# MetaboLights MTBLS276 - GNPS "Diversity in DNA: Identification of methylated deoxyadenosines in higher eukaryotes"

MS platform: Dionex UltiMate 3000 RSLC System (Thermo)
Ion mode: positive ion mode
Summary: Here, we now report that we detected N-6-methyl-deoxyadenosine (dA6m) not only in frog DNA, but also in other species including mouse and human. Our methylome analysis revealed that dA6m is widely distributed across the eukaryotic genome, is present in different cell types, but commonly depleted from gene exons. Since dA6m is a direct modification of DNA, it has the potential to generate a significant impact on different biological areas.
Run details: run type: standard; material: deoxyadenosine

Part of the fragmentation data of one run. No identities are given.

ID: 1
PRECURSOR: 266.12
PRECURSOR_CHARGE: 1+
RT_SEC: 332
MZ  rel. int. [%]
84.9597  26
144.0634  48
178.0388  24
202.8956  15
203.0228  98
206.0337  100
219.9834  45
220.9074  51
221.0337  35
224.0445  22
//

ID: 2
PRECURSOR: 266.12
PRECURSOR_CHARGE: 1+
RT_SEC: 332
MZ  rel. int. [%]
89.0596  21
144.0635  23
160.9870  20
178.0384  20
202.8958  21
203.0223  69
206.0334  100
219.9839  25
220.9063  33
221.0338  26
//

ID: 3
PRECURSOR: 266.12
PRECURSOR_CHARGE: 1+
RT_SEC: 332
MZ  rel. int. [%]
89.0598  12
144.0634  26
160.9869  26
178.0388  22
202.8964  12
203.0235  54
206.0338  100
219.9839  31
220.9063  43
221.0340  27
//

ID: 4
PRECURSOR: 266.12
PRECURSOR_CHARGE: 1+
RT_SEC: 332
MZ  rel. int. [%]
89.0595  24
144.0636  24
160.9872  39
178.0389  23
185.0127  22
203.0220  56
206.0339  100
219.9843  41
220.9068  41
221.0335  30
//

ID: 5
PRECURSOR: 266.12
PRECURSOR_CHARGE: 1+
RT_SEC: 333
MZ  rel. int. [%]
144.0635  25
160.9872  30
178.0389  22
185.0122  19
202.8961  13
203.0228  55
206.0338  100
219.9838  27
220.9067  37
221.0331  27
//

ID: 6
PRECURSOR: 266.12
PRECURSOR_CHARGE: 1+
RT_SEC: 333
MZ  rel. int. [%]
142.9765  12
144.0631  12
160.9873  21
178.0387  12
203.0229  60
206.0336  100
219.9844  29
220.9062  29
221.0332  35
224.0450  12
//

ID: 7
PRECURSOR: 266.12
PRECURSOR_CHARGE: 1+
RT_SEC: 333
MZ  rel. int. [%]
144.0631  26
150.0776  11
160.9868  28
178.0377  20
202.8952  11
203.0226  66
206.0338  100
219.9840  34
220.9068  43
221.0341  27
//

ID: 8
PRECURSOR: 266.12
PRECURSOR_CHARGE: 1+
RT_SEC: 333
MZ  rel. int. [%]
89.0598  25
144.0636  30
160.9862  24
178.0389  29
203.0220  67
206.0339  100
207.0370  26
219.9844  31
220.9057  47
221.0338  33
//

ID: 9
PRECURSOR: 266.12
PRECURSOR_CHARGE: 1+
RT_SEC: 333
MZ  rel. int. [%]
89.0595  11
144.0632  35
160.9872  29
178.0388  22
188.0233  21
203.0224  62
206.0334  100
219.9839  29
220.9065  30
221.0335  13
//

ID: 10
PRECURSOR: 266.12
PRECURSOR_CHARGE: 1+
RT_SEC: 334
MZ  rel. int. [%]
73.0285  11
144.0631  31
160.9874  28
185.0122  11
202.8961  11
203.0226  57
206.0338  100
219.9850  28
220.9062  34
221.0332  28
//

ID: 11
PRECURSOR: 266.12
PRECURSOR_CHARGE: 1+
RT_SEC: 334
MZ  rel. int. [%]
89.0597  13
144.0632  25
160.9877  21
178.0387  13
185.0125  12
203.0227  66
206.0334  100
219.9846  30
220.9062  38
221.0333  33
//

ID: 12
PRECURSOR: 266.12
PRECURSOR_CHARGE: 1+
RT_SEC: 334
MZ  rel. int. [%]
84.9597  12
144.0630  22
160.9869  23
178.0391  13
203.0231  55
206.0335  100
219.9850  34
220.9059  55
221.0333  25
225.1099  12
//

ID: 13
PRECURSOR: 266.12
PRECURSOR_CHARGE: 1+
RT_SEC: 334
MZ  rel. int. [%]
84.9598  26
142.9763  15
144.0632  32
160.9871  26
178.0392  29
203.0225  78
206.0341  100
219.9848  45
220.9081  43
224.0446  15
//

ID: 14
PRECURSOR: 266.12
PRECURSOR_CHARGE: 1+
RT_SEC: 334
MZ  rel. int. [%]
144.0636  29
160.9875  37
164.0500  14
178.0387  25
188.0233  15
203.0224  46
206.0339  100
219.9843  25
220.9052  51
221.0335  24
//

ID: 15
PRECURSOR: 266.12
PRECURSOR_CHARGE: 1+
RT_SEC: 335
MZ  rel. int. [%]
89.0598  15
144.0634  28
160.9867  28
178.0386  28
202.8952  31
203.0231  46
206.0340  100
219.0918  13
219.9842  31
220.9065  33
//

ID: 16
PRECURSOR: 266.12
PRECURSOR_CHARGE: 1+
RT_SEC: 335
MZ  rel. int. [%]
89.0597  21
144.0632  28
150.0771  12
160.9873  25
178.0389  31
203.0224  44
206.0337  100
207.0375  20
219.9846  29
220.9065  32
//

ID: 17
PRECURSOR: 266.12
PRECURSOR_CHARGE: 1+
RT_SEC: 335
MZ  rel. int. [%]
89.0599  13
144.0630  28
160.9872  34
185.0125  21
202.8959  22
203.0234  50
206.0338  100
219.9843  24
220.9066  45
221.0334  26
//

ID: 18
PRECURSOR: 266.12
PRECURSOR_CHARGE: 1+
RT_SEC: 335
MZ  rel. int. [%]
144.0633  50
160.9872  37
164.0499  16
178.0394  35
185.0133  25
203.0234  40
206.0335  100
219.9835  47
220.9049  54
221.0338  27
//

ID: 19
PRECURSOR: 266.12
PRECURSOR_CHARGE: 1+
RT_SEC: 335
MZ  rel. int. [%]
84.9598  28
89.0595  14
144.0639  26
160.9872  29
178.0399  13
202.8956  32
203.0229  66
206.0337  100
219.9852  29
220.9064  33
//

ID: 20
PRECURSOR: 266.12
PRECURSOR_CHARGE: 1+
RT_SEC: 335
MZ  rel. int. [%]
84.9598  11
89.0598  14
144.0633  28
160.9875  29
178.0386  21
203.0225  53
206.0336  100
219.9848  30
220.9063  44
224.0447  10
//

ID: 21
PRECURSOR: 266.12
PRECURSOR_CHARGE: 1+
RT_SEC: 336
MZ  rel. int. [%]
84.9596  20
89.0598  19
144.0630  34
160.9874  21
164.0501  9
178.0388  11
203.0229  37
206.0335  100
219.9842  27
220.9043  35
//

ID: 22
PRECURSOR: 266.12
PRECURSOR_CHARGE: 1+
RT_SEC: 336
MZ  rel. int. [%]
89.0596  28
144.0638  32
160.9870  29
164.0502  15
178.0387  13
203.0224  44
206.0332  100
219.9842  42
220.9066  30
221.0335  26
//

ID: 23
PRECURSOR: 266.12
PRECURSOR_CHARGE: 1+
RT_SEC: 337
MZ  rel. int. [%]
84.9597  21
89.0597  12
133.0862  12
160.9872  27
202.8959  28
203.0233  34
206.0335  100
219.9843  26
220.9061  42
221.0335  12
//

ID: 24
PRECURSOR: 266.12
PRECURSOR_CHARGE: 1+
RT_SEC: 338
MZ  rel. int. [%]
84.9595  14
89.0598  40
133.0856  24
144.0635  30
150.0772  14
185.0124  22
203.0230  33
206.0338  100
219.9839  29
220.9062  45
//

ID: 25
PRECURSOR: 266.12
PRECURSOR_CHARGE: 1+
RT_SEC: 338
MZ  rel. int. [%]
73.0284  34
89.0598  47
144.0632  35
160.9871  30
178.0391  29
203.0228  37
206.0335  100
219.9845  37
220.9062  44
221.0334  28
//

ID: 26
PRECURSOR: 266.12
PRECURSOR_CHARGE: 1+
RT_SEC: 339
MZ  rel. int. [%]
73.0283  31
89.0597  39
133.0860  22
144.0631  26
160.9873  27
178.0382  13
203.0231  34
206.0335  100
219.9840  25
220.9063  33
//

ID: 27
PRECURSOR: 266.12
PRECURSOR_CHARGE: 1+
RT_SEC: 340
MZ  rel. int. [%]
73.0282  26
89.0600  43
144.0630  24
160.9873  28
185.0125  21
203.0229  33
206.0336  100
219.9839  35
220.9066  44
221.0332  21
//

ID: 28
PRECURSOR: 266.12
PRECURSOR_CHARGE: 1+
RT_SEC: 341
MZ  rel. int. [%]
89.0598  37
144.0633  24
160.9873  30
202.8958  15
203.0229  58
206.0335  100
209.0792  14
219.9843  32
220.9065  45
221.0337  24
//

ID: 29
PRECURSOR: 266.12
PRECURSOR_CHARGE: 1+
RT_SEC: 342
MZ  rel. int. [%]
89.0595  31
144.0634  24
160.9870  25
178.0388  25
202.8952  11
203.0234  41
206.0334  100
219.9830  36
220.9059  38
221.0337  23
//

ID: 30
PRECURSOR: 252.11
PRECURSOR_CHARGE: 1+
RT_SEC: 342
MZ  rel. int. [%]
111.0441  3
117.0547  5
129.0546  3
136.0619  100
137.0662  3
173.0811  16
187.0281  5
205.0387  4
206.0331  3
217.1071  23
//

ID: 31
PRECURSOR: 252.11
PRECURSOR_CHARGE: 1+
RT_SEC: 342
MZ  rel. int. [%]
111.0441  5
117.0544  4
129.0544  4
136.0618  100
137.0660  4
155.0700  4
173.0809  19
187.0276  4
206.0331  4
217.1070  31
//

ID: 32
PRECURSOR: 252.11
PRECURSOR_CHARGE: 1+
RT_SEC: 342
MZ  rel. int. [%]
111.0441  6
117.0546  5
129.0546  6
136.0619  100
155.0703  5
173.0809  28
187.0281  4
199.0967  3
206.0332  4
217.1071  43
//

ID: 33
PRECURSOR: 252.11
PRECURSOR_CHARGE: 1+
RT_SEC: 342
MZ  rel. int. [%]
111.0441  9
117.0546  4
129.0547  8
136.0619  100
155.0702  7
173.0809  37
187.0281  4
206.0334  4
217.1071  55
218.1098  4
//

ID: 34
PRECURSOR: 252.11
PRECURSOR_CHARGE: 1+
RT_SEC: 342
MZ  rel. int. [%]
107.0703  4
111.0442  10
117.0545  5
129.0547  8
136.0619  100
155.0703  7
173.0809  41
187.0282  4
206.0336  4
217.1071  64
//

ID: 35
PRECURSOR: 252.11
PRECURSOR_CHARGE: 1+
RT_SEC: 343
MZ  rel. int. [%]
107.0703  4
111.0442  12
117.0547  5
129.0547  10
136.0618  100
155.0702  8
173.0809  48
199.0964  6
217.1071  78
218.1105  5
//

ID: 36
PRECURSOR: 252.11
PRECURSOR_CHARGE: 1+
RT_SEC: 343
MZ  rel. int. [%]
101.0598  4
107.0706  5
111.0442  14
129.0546  11
136.0619  100
155.0705  9
173.0810  56
199.0968  6
217.1071  84
218.1105  5
//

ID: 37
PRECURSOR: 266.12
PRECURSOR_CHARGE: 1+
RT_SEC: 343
MZ  rel. int. [%]
89.0597  21
144.0632  27
160.9871  20
178.0385  31
203.0229  36
203.0591  29
206.0336  100
219.9841  34
220.9063  40
221.0332  21
//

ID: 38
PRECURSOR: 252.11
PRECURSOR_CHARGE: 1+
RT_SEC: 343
MZ  rel. int. [%]
101.0597  5
107.0703  5
111.0441  16
129.0546  12
136.0619  100
155.0704  12
173.0810  59
199.0965  6
217.1071  100
218.1107  7
//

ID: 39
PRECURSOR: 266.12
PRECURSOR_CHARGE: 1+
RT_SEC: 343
MZ  rel. int. [%]
89.0596  22
144.0631  18
160.9871  30
203.0238  36
203.0595  37
206.0338  100
219.9844  24
220.9068  24
221.0331  23
221.0700  20
//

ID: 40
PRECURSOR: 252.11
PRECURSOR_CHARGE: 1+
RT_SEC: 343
MZ  rel. int. [%]
101.0598  4
107.0704  4
111.0442  14
129.0546  12
136.0619  100
155.0703  10
173.0809  54
199.0964  5
217.1071  88
218.1105  7
//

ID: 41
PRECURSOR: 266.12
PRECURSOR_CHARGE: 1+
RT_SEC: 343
MZ  rel. int. [%]
89.0598  36
144.0634  31
160.9866  48
178.0381  26
203.0228  33
203.0587  68
206.0336  100
219.9844  39
220.9064  39
221.0697  40
//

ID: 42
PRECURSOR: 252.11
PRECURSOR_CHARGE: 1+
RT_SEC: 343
MZ  rel. int. [%]
107.0704  5
111.0442  11
117.0546  5
129.0546  11
136.0619  100
155.0703  11
173.0809  53
199.0964  5
217.1071  80
218.1107  6
//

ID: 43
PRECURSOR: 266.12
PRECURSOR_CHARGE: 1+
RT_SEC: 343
MZ  rel. int. [%]
89.0596  25
144.0632  25
160.9871  38
178.0386  32
203.0239  45
203.0590  64
206.0337  100
219.9831  37
220.9065  33
221.0698  41
//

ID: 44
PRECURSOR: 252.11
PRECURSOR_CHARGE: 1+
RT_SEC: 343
MZ  rel. int. [%]
107.0703  5
111.0442  15
117.0547  5
129.0547  12
136.0619  100
155.0703  11
173.0809  53
199.0965  5
217.1071  82
218.1109  5
//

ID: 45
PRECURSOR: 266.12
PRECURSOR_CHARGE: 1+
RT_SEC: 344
MZ  rel. int. [%]
89.0597  34
160.9871  34
185.0484  25
203.0225  42
203.0591  79
206.0332  100
219.9846  34
220.9064  42
221.0340  25
221.0692  59
//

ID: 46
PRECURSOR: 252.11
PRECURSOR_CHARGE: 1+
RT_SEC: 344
MZ  rel. int. [%]
107.0703  5
111.0441  11
117.0547  4
129.0546  10
136.0618  100
155.0704  9
173.0809  49
199.0964  5
217.1071  76
218.1102  4
//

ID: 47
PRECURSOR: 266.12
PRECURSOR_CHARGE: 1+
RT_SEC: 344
MZ  rel. int. [%]
89.0596  29
160.9866  24
178.0386  25
203.0230  38
203.0591  100
206.0335  96
219.9845  33
220.9058  31
221.0333  27
221.0699  58
//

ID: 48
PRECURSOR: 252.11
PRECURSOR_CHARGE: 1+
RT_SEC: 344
MZ  rel. int. [%]
101.0597  3
107.0703  3
111.0441  9
117.0546  4
129.0546  9
136.0618  100
155.0702  8
173.0809  39
217.1071  60
218.1102  4
//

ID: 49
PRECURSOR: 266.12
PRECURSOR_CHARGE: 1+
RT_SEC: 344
MZ  rel. int. [%]
144.0632  28
178.0385  23
185.0488  20
203.0235  33
203.0589  100
206.0335  71
219.9845  22
220.9061  39
221.0337  28
221.0700  54
//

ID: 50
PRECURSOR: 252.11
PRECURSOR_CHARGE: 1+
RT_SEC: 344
MZ  rel. int. [%]
107.0703  3
111.0442  7
117.0547  4
129.0546  7
136.0618  100
137.0659  4
155.0705  6
173.0809  32
206.0333  3
217.1071  51
//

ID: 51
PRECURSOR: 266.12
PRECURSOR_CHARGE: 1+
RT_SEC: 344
MZ  rel. int. [%]
89.0596  22
144.0636  19
160.9873  20
203.0230  26
203.0591  100
206.0339  64
209.0789  17
219.9834  28
220.9061  22
221.0694  58
//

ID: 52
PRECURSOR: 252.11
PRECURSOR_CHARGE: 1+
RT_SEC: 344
MZ  rel. int. [%]
111.0442  6
117.0547  5
129.0546  6
136.0618  100
137.0663  3
155.0703  4
173.0809  25
206.0338  3
217.1071  36
//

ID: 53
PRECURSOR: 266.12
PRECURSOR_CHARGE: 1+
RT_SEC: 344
MZ  rel. int. [%]
89.0598  16
160.9872  19
185.0487  17
203.0230  29
203.0591  100
206.0337  47
219.9839  19
220.9070  22
221.0343  16
221.0690  48
//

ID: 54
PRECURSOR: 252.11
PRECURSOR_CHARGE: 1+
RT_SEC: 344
MZ  rel. int. [%]
111.0441  5
117.0547  5
129.0547  4
136.0619  100
155.0703  3
173.0809  20
206.0332  3
217.1070  30
//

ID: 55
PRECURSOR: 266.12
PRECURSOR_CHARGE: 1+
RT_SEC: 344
MZ  rel. int. [%]
89.0594  17
144.0628  17
160.9871  26
185.0482  21
203.0231  29
203.0591  100
206.0337  50
209.0791  14
220.9066  16
221.0695  57
//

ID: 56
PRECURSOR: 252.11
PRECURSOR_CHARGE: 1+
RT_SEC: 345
MZ  rel. int. [%]
111.0441  4
117.0546  4
129.0547  3
136.0619  100
173.0809  14
206.0331  3
217.1071  23
//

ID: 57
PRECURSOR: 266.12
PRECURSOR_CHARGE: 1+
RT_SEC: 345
MZ  rel. int. [%]
89.0596  14
160.9872  16
185.0492  23
203.0237  25
203.0592  100
206.0337  59
219.9837  16
220.9068  14
221.0329  15
221.0693  45
//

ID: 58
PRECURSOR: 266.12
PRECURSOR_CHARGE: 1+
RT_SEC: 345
MZ  rel. int. [%]
144.0633  15
160.9870  15
185.0490  19
203.0227  25
203.0591  100
206.0339  47
209.0789  16
220.9059  14
221.0337  16
221.0695  54
//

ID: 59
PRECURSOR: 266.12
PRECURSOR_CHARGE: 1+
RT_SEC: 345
MZ  rel. int. [%]
89.0596  20
160.9868  20
185.0488  20
203.0226  30
203.0592  100
206.0338  71
209.0790  22
219.9847  22
220.9063  20
221.0697  64
//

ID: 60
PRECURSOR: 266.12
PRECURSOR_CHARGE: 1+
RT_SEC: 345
MZ  rel. int. [%]
89.0601  26
144.0629  22
160.9868  27
185.0485  18
203.0228  32
203.0590  100
206.0333  80
219.9841  28
220.9057  27
221.0691  59
//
